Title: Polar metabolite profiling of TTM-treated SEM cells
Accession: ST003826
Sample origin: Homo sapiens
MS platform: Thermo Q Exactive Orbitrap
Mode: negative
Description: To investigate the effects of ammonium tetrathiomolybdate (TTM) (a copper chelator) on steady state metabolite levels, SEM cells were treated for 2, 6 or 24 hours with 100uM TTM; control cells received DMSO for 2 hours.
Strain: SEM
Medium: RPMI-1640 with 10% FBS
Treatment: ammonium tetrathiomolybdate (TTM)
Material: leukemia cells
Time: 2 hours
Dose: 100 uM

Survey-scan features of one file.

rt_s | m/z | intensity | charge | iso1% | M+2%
518 | 373.098 | 6.3e5 | - | - | -
518 | 394.080 | 4.5e5 | - | - | -
518 | 457.083 | 3.4e5 | - | - | -
519 | 197.028 | 1.5e6 | - | - | -
519 | 421.010 | 9.5e5 | - | - | -
519 | 275.087 | 7.7e5 | - | - | -
519 | 172.025 | 6.4e5 | - | - | -
519 | 403.109 | 6.4e5 | - | - | -
519 | 743.045 | 4.9e5 | - | - | -
519 | 197.991 | 4.4e5 | - | - | -
519 | 284.041 | 4.2e5 | - | - | -
519 | 93.034 | 2.9e5 | - | - | -
520 | 152.035 | 1.1e6 | - | - | -
520 | 273.072 | 5.7e5 | - | - | -
520 | 418.067 | 4.6e5 | - | - | -
520 | 96.009 | 3.1e5 | - | - | -
521 | 355.033 | 3.7e6 | 1 | 14 | -
521 | 187.022 | 1.5e6 | - | - | -
521 | 369.044 | 8.1e5 | - | - | -
521 | 84.770 | 5.9e5 | - | - | -
521 | 359.083 | 4.2e5 | - | - | -
521 | 82.030 | 4.0e5 | - | - | -
521 | 397.110 | 3.2e5 | - | - | -
522 | 325.023 | 1.0e6 | - | - | -
522 | 197.009 | 1.0e6 | - | - | -
522 | 108.045 | 7.8e5 | - | - | -
522 | 421.062 | 6.1e5 | - | - | -
522 | 203.055 | 5.7e5 | - | - | -
522 | 703.099 | 4.4e5 | - | - | -
522 | 74.025 | 3.6e5 | - | - | -
523 | 451.021 | 2.4e6 | 1 | 22 | -
523 | 272.088 | 1.7e6 | - | - | -
523 | 88.040 | 1.7e6 | - | - | -
523 | 168.012 | 1.6e6 | - | - | -
523 | 373.014 | 1.4e6 | - | - | -
523 | 431.103 | 1.3e6 | - | - | -
523 | 164.983 | 1.1e6 | - | - | -
523 | 295.056 | 1.1e6 | - | - | -
523 | 238.064 | 8.9e5 | - | - | -
523 | 318.096 | 7.9e5 | - | - | -
523 | 229.958 | 7.7e5 | - | - | -
523 | 171.102 | 4.4e5 | - | - | -
523 | 146.046 | 3.4e5 | - | - | -
525 | 367.068 | 2.9e6 | - | - | -
525 | 252.033 | 1.2e6 | - | - | -
525 | 220.082 | 9.8e5 | - | - | -
525 | 191.036 | 8.5e5 | - | - | -
525 | 165.099 | 7.2e5 | - | - | -
525 | 166.014 | 7.0e5 | - | - | -
525 | 92.047 | 4.7e5 | - | - | -
526 | 260.992 | 6.8e5 | - | - | -
526 | 168.001 | 5.6e5 | - | - | -
526 | 218.924 | 5.4e5 | - | - | -
526 | 83.014 | 3.9e5 | - | - | -
526 | 255.992 | 2.9e5 | - | - | -
527 | 366.072 | 9.0e5 | - | - | -
527 | 165.054 | 8.1e5 | - | - | -
527 | 260.041 | 4.4e5 | - | - | -
527 | 394.068 | 2.4e5 | - | - | -
528 | 411.094 | 2.1e6 | - | - | -
528 | 253.056 | 1.2e6 | - | - | -
528 | 368.072 | 7.0e5 | - | - | -
528 | 86.025 | 3.0e5 | - | - | -
529 | 267.071 | 8.8e5 | - | - | -
529 | 395.063 | 8.1e5 | - | - | -
529 | 163.061 | 4.6e5 | - | - | -
529 | 134.894 | 3.4e5 | - | - | -
529 | 254.030 | 2.2e5 | - | - | -
530 | 381.084 | 2.3e6 | - | - | -
530 | 246.033 | 3.1e5 | - | - | -
530 | 322.980 | 2.9e5 | - | - | -
530 | 208.025 | 2.2e5 | - | - | -
532 | 221.030 | 1.8e6 | - | - | -
532 | 296.041 | 7.5e5 | - | - | -
532 | 171.041 | 7.1e5 | - | - | -
532 | 123.009 | 6.3e5 | - | - | -
532 | 293.067 | 4.8e5 | - | - | -
532 | 427.089 | 4.0e5 | - | - | -
532 | 196.054 | 4.0e5 | - | - | -
532 | 124.040 | 4.0e5 | - | - | -
532 | 330.075 | 3.7e5 | - | - | -
532 | 483.115 | 3.3e5 | - | - | -
532 | 192.030 | 3.3e5 | - | - | -
532 | 324.093 | 3.3e5 | - | - | -
532 | 284.040 | 3.1e5 | - | - | -
532 | 412.098 | 3.1e5 | - | - | -
532 | 495.114 | 2.9e5 | - | - | -
532 | 166.049 | 2.7e5 | - | - | -
532 | 222.061 | 2.3e5 | - | - | -
532 | 513.107 | 2.2e5 | - | - | -
533 | 291.035 | 2.2e6 | 1 | 16 | -
533 | 251.077 | 4.7e5 | - | - | -
533 | 268.017 | 4.0e5 | - | - | -
533 | 124.003 | 3.8e5 | - | - | -
533 | 273.091 | 2.6e5 | - | - | -
533 | 253.035 | 2.0e5 | - | - | -
534 | 157.050 | 3.6e5 | - | - | -
534 | 104.007 | 2.8e5 | - | - | -
534 | 138.986 | 2.3e5 | - | - | -
534 | 339.040 | 2.0e5 | - | - | -
534 | 282.061 | 2.0e5 | - | - | -
535 | 346.055 | 1.8e6 | - | - | -
535 | 269.013 | 1.4e6 | - | - | -
535 | 166.054 | 1.2e6 | - | - | -
535 | 283.264 | 4.7e5 | - | - | -
535 | 698.081 | 4.6e5 | - | - | -
535 | 168.043 | 4.0e5 | - | - | -
535 | 261.024 | 2.6e5 | - | - | -
535 | 297.025 | 2.2e5 | - | - | -
535 | 311.040 | 2.0e5 | - | - | -
536 | 383.082 | 7.7e5 | - | - | -
536 | 237.003 | 3.5e5 | - | - | -
536 | 828.150 | 3.1e5 | - | - | -
536 | 394.991 | 3.0e5 | - | - | -
536 | 110.991 | 2.6e5 | - | - | -
536 | 217.029 | 2.2e5 | - | - | -
537 | 662.102 | 3.2e6 | 1 | 26 | -
538 | 143.035 | 7.3e5 | - | - | -
538 | 438.077 | 3.5e5 | - | - | -
538 | 382.088 | 3.5e5 | - | - | -
538 | 121.040 | 3.1e5 | - | - | -
538 | 109.040 | 3.0e5 | - | - | -
540 | 118.051 | 2.6e6 | - | - | -
540 | 540.052 | 1.8e6 | 1 | 21 | -
540 | 312.036 | 5.8e5 | - | - | -
540 | 523.110 | 5.2e5 | - | - | -
540 | 496.032 | 4.2e5 | - | - | -
540 | 390.084 | 3.3e5 | - | - | -
540 | 381.067 | 3.2e5 | - | - | -
540 | 227.201 | 3.1e5 | - | - | -
541 | 466.088 | 1.9e6 | - | - | -
541 | 391.080 | 1.2e6 | 1 | 20 | -
541 | 363.093 | 1.0e6 | - | - | -
541 | 342.062 | 6.3e5 | - | - | -
541 | 176.056 | 5.6e5 | - | - | -
541 | 587.109 | 3.9e5 | - | - | -
541 | 128.010 | 3.0e5 | - | - | -
542 | 300.072 | 1.1e6 | - | - | -
542 | 283.066 | 9.0e5 | - | - | -
543 | 456.086 | 1.8e6 | - | - | -
543 | 121.029 | 1.6e6 | - | - | -
543 | 364.043 | 5.2e5 | - | - | -
543 | 111.020 | 4.5e5 | - | - | -
543 | 125.035 | 2.6e5 | - | - | -
544 | 306.051 | 2.9e6 | - | - | -
544 | 419.063 | 2.3e6 | 1 | 21 | -
544 | 127.051 | 2.1e6 | - | - | -
544 | 437.074 | 1.7e6 | - | - | -
544 | 165.019 | 1.7e6 | - | - | -
544 | 308.051 | 1.1e6 | - | - | -
544 | 271.003 | 9.6e5 | - | - | -
544 | 418.067 | 8.0e5 | - | - | -
544 | 421.079 | 7.9e5 | - | - | -
544 | 391.068 | 7.5e5 | - | - | -
544 | 129.055 | 6.0e5 | - | - | -
544 | 236.020 | 5.6e5 | - | - | -
544 | 436.077 | 4.8e5 | - | - | -
544 | 125.006 | 3.7e5 | - | - | -
544 | 509.094 | 3.1e5 | - | - | -
544 | 453.104 | 2.2e5 | - | - | -
544 | 278.088 | 2.2e5 | - | - | -
545 | 173.045 | 1.3e6 | - | - | -
545 | 146.059 | 2.9e5 | - | - | -
545 | 148.994 | 2.5e5 | - | - | -
547 | 325.058 | 2.1e6 | - | - | -
547 | 409.080 | 1.1e6 | - | - | -
547 | 379.068 | 7.4e5 | - | - | -
547 | 435.058 | 7.1e5 | - | - | -
547 | 158.046 | 3.5e5 | - | - | -
547 | 352.068 | 3.5e5 | - | - | -
547 | 240.014 | 3.1e5 | - | - | -
547 | 111.045 | 2.9e5 | - | - | -
547 | 291.083 | 2.8e5 | - | - | -
548 | 397.025 | 6.7e5 | - | - | -
548 | 209.009 | 3.5e5 | - | - | -
548 | 247.093 | 3.5e5 | - | - | -
548 | 478.067 | 2.6e5 | - | - | -
549 | 266.087 | 1.7e6 | 1 | 15 | -
549 | 346.991 | 5.4e5 | - | - | -
549 | 475.002 | 4.3e5 | - | - | -
549 | 349.099 | 3.6e5 | - | - | -
549 | 374.090 | 3.3e5 | - | - | -
549 | 224.056 | 3.3e5 | - | - | -
549 | 349.095 | 3.1e5 | - | - | -
549 | 157.087 | 2.6e5 | - | - | -
549 | 409.127 | 2.5e5 | - | - | -
549 | 453.068 | 2.1e5 | - | - | -
550 | 113.035 | 1.3e6 | - | - | -
550 | 95.980 | 9.3e5 | - | - | -
550 | 166.051 | 5.7e5 | - | - | -
550 | 178.035 | 3.5e5 | - | - | -
550 | 375.074 | 3.2e5 | - | - | -
550 | 151.040 | 3.0e5 | - | - | -
550 | 314.088 | 2.8e5 | - | - | -
550 | 164.035 | 2.4e5 | - | - | -
551 | 497.094 | 1.2e6 | - | - | -
551 | 76.970 | 9.9e5 | - | - | -
551 | 495.078 | 3.2e5 | - | - | -
551 | 159.066 | 2.1e5 | - | - | -
552 | 277.037 | 3.4e6 | - | - | -
